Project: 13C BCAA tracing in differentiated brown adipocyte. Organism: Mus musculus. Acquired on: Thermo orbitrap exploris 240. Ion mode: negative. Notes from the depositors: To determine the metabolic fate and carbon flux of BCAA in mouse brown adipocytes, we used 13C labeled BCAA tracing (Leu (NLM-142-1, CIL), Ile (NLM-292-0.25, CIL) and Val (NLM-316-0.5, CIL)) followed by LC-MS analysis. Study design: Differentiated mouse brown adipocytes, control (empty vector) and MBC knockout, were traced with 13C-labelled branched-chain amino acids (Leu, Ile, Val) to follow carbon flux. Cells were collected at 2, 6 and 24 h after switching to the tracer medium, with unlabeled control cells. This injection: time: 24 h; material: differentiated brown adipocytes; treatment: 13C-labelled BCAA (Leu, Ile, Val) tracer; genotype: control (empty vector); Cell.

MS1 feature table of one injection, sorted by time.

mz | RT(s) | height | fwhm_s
385.1391 | 33 | 9.2e4 | 3
318.9335 | 33 | 7.7e4 | 1
198.9803 | 33 | 7.4e4 | 1
441.2525 | 33 | 1.1e6 | 2
213.9638 | 33 | 9.8e5 | 3
410.1615 | 33 | 9.3e5 | 3
421.2027 | 33 | 7.0e5 | 3
305.1759 | 33 | 5.3e5 | 2
673.3579 | 33 | 4.0e5 | 2
665.3917 | 33 | 3.8e5 | 2
423.1610 | 33 | 3.3e5 | 3
481.2993 | 33 | 3.1e5 | 2
258.1219 | 33 | 2.9e5 | 2
81.2968 | 33 | 2.7e5 | 2
455.2685 | 33 | 2.5e5 | 3
243.0334 | 33 | 2.5e5 | 3
426.1355 | 33 | 2.4e5 | 3
201.0227 | 33 | 2.0e5 | 3
383.1423 | 33 | 1.9e5 | 3
161.9866 | 33 | 1.9e5 | 3
310.9021 | 33 | 1.9e5 | 8
349.2413 | 33 | 1.9e5 | 4
475.1748 | 33 | 1.9e5 | 2
687.3732 | 33 | 1.8e5 | 2
233.0854 | 33 | 1.5e5 | 1
437.1769 | 33 | 1.4e5 | 1
255.9922 | 33 | 1.2e5 | 4
367.3577 | 33 | 1.0e5 | 4
440.1513 | 33 | 1.0e5 | 1
253.2174 | 33 | 9.8e4 | 4
292.8915 | 33 | 8.9e4 | 4
171.0275 | 33 | 8.6e4 | 4
467.3201 | 33 | 8.4e4 | 3
79.9565 | 33 | 7.8e4 | 4
637.3602 | 33 | 1.1e6 | 2
212.0023 | 33 | 9.5e5 | 3
651.3761 | 33 | 8.6e5 | 2
183.0118 | 33 | 7.6e5 | 3
659.3424 | 33 | 7.1e5 | 2
167.0381 | 33 | 6.6e5 | 6
126.9051 | 33 | 4.3e5 | 4
200.9865 | 33 | 4.0e5 | 5
201.9665 | 33 | 2.8e5 | 5
437.2577 | 33 | 2.8e5 | 2
417.2102 | 33 | 2.7e5 | 3
94.0047 | 33 | 2.4e5 | 13
77.7927 | 33 | 2.3e5 | 2
158.9391 | 33 | 2.2e5 | 14
489.1904 | 33 | 2.2e5 | 2
135.9710 | 33 | 2.1e5 | 9
117.9287 | 33 | 2.1e5 | 11
412.1199 | 33 | 2.0e5 | 3
239.0774 | 33 | 2.0e5 | 8
425.1094 | 33 | 1.9e5 | 2
116.0354 | 33 | 1.8e5 | 13
179.0561 | 33 | 1.8e5 | 9
249.1498 | 33 | 1.8e5 | 6
267.0907 | 33 | 1.7e5 | 29
230.0129 | 33 | 1.7e5 | 4
277.1809 | 33 | 1.7e5 | 2
315.1366 | 33 | 1.7e5 | 2
279.1272 | 33 | 1.7e5 | 4
88.0040 | 33 | 1.7e5 | 8
121.9997 | 33 | 1.4e5 | 13
333.2437 | 33 | 1.4e5 | 2
183.0088 | 33 | 1.2e5 | 3
167.8366 | 33 | 1.2e5 | 3
124.0074 | 33 | 1.2e5 | 2
239.9702 | 33 | 1.2e5 | 3
287.1431 | 34 | 1.1e6 | 4
379.1557 | 34 | 1.1e6 | 4
623.3449 | 34 | 9.9e5 | 2
396.1459 | 34 | 8.7e5 | 3
645.3269 | 34 | 5.3e5 | 2
467.3047 | 34 | 5.2e5 | 3
277.1447 | 34 | 4.2e5 | 3
409.1454 | 34 | 4.0e5 | 3
483.1692 | 34 | 3.9e5 | 3
369.1269 | 34 | 2.0e5 | 3
156.0014 | 34 | 1.9e5 | 25
156.9986 | 34 | 1.9e5 | 9
197.0273 | 34 | 1.8e5 | 3
96.9601 | 34 | 1.8e5 | 12
305.0234 | 34 | 1.5e5 | 7
280.1171 | 34 | 1.2e5 | 4
136.9912 | 34 | 1.1e5 | 9
256.9611 | 34 | 1.0e5 | 4
217.0176 | 34 | 1.0e5 | 3
491.0147 | 34 | 1.0e5 | 4
198.0047 | 34 | 9.5e4 | 3
194.8558 | 34 | 9.2e4 | 2
323.1689 | 35 | 1.2e6 | 4
179.9890 | 35 | 8.0e5 | 11
264.1277 | 35 | 7.9e5 | 3
382.1302 | 35 | 6.5e5 | 3
337.1846 | 35 | 6.3e5 | 4
239.9974 | 35 | 2.0e5 | 3
134.0473 | 35 | 1.5e5 | 27
263.1653 | 35 | 1.4e5 | 4
156.0052 | 35 | 1.2e5 | 8
291.1062 | 35 | 1.0e5 | 3
287.9945 | 35 | 8.9e4 | 4
101.0244 | 35 | 8.4e4 | 5
280.1351 | 36 | 1.2e6 | 4
138.9707 | 36 | 1.9e5 | 12
265.0752 | 36 | 1.2e5 | 17
269.1219 | 36 | 1.0e5 | 4
447.0640 | 36 | 9.5e5 | 3
547.2619 | 36 | 8.7e5 | 3
337.2381 | 36 | 8.5e5 | 3
156.9909 | 36 | 4.8e5 | 23
433.0814 | 36 | 4.6e5 | 3
126.9530 | 36 | 4.6e5 | 6
207.1029 | 36 | 3.1e5 | 4
353.2110 | 36 | 1.0e5 | 4
371.2224 | 37 | 9.3e5 | 3
297.0474 | 37 | 8.9e5 | 3
130.9442 | 37 | 6.7e5 | 6
114.9947 | 37 | 5.2e5 | 3
561.0729 | 37 | 4.5e5 | 3
281.1250 | 37 | 2.7e5 | 3
416.0216 | 37 | 2.1e5 | 4
142.0203 | 37 | 2.1e5 | 25
91.0213 | 37 | 1.8e5 | 3
153.0228 | 37 | 1.4e5 | 4
155.9609 | 37 | 1.4e5 | 9
180.0303 | 37 | 1.3e5 | 4
114.9341 | 37 | 1.0e5 | 9
196.9943 | 37 | 7.4e4 | 8
417.2504 | 38 | 1.2e6 | 3
224.0280 | 38 | 1.0e6 | 3
349.2051 | 38 | 8.5e5 | 3
126.9957 | 38 | 8.0e5 | 3
299.0266 | 38 | 7.8e5 | 3
266.1195 | 38 | 7.2e5 | 3
203.0868 | 38 | 6.2e5 | 3
251.0598 | 38 | 6.0e5 | 3
221.1549 | 38 | 5.7e5 | 3
232.9248 | 38 | 3.7e5 | 7
314.9281 | 38 | 2.8e5 | 4
154.9475 | 38 | 1.2e5 | 6
181.9918 | 38 | 1.2e5 | 6
336.9645 | 38 | 9.7e4 | 3
113.9914 | 39 | 1.2e6 | 10
172.9579 | 39 | 5.8e5 | 8
285.0441 | 39 | 5.0e5 | 7
464.2766 | 39 | 3.7e5 | 3
254.9612 | 39 | 3.3e5 | 4
506.1965 | 39 | 2.8e5 | 3
186.0773 | 39 | 1.5e5 | 13
292.9460 | 39 | 1.4e5 | 9
396.9306 | 39 | 1.1e5 | 8
212.0750 | 39 | 8.4e4 | 9
389.2906 | 40 | 7.4e5 | 3
138.0197 | 40 | 7.1e5 | 4
114.9948 | 40 | 5.5e5 | 6
169.0870 | 40 | 5.3e5 | 3
84.9512 | 40 | 3.9e5 | 5
183.0048 | 40 | 2.6e5 | 6
111.9473 | 40 | 2.2e5 | 24
166.0146 | 40 | 2.0e5 | 10
208.9873 | 40 | 8.7e4 | 4
135.9452 | 41 | 5.6e5 | 7
204.9538 | 41 | 1.3e5 | 9
116.9209 | 41 | 9.0e4 | 7
225.0077 | 42 | 9.7e5 | 4
193.0871 | 42 | 6.8e5 | 4
115.9208 | 42 | 6.7e5 | 10
149.0096 | 42 | 5.5e5 | 7
144.0455 | 42 | 4.5e5 | 4
309.2071 | 42 | 3.0e5 | 5
188.9863 | 42 | 2.6e5 | 6
213.0154 | 42 | 2.3e5 | 8
131.9444 | 42 | 1.1e5 | 11
301.2175 | 43 | 6.6e5 | 3
431.3013 | 43 | 4.8e5 | 3
177.0557 | 43 | 4.4e5 | 3
98.0247 | 43 | 1.3e5 | 13
297.2437 | 43 | 1.2e6 | 3
154.9850 | 43 | 1.2e6 | 3
241.1447 | 43 | 1.2e6 | 3
200.1738 | 43 | 1.1e6 | 3
277.1447 | 43 | 1.1e6 | 5
203.0860 | 43 | 1.0e6 | 5
207.0695 | 43 | 9.8e5 | 4
461.3121 | 43 | 9.5e5 | 4
299.2594 | 43 | 9.2e5 | 3
365.2670 | 43 | 8.4e5 | 3
177.0406 | 43 | 7.7e5 | 4
269.2124 | 43 | 7.6e5 | 3
265.1482 | 43 | 7.3e5 | 3
377.2363 | 43 | 6.8e5 | 4
155.9859 | 43 | 4.7e5 | 3
311.2958 | 43 | 4.0e5 | 3
154.9807 | 43 | 3.8e5 | 3
363.2514 | 43 | 3.8e5 | 3
79.9573 | 43 | 3.6e5 | 16
154.0635 | 43 | 3.4e5 | 5
153.9784 | 43 | 3.4e5 | 4
286.2026 | 43 | 3.3e5 | 4
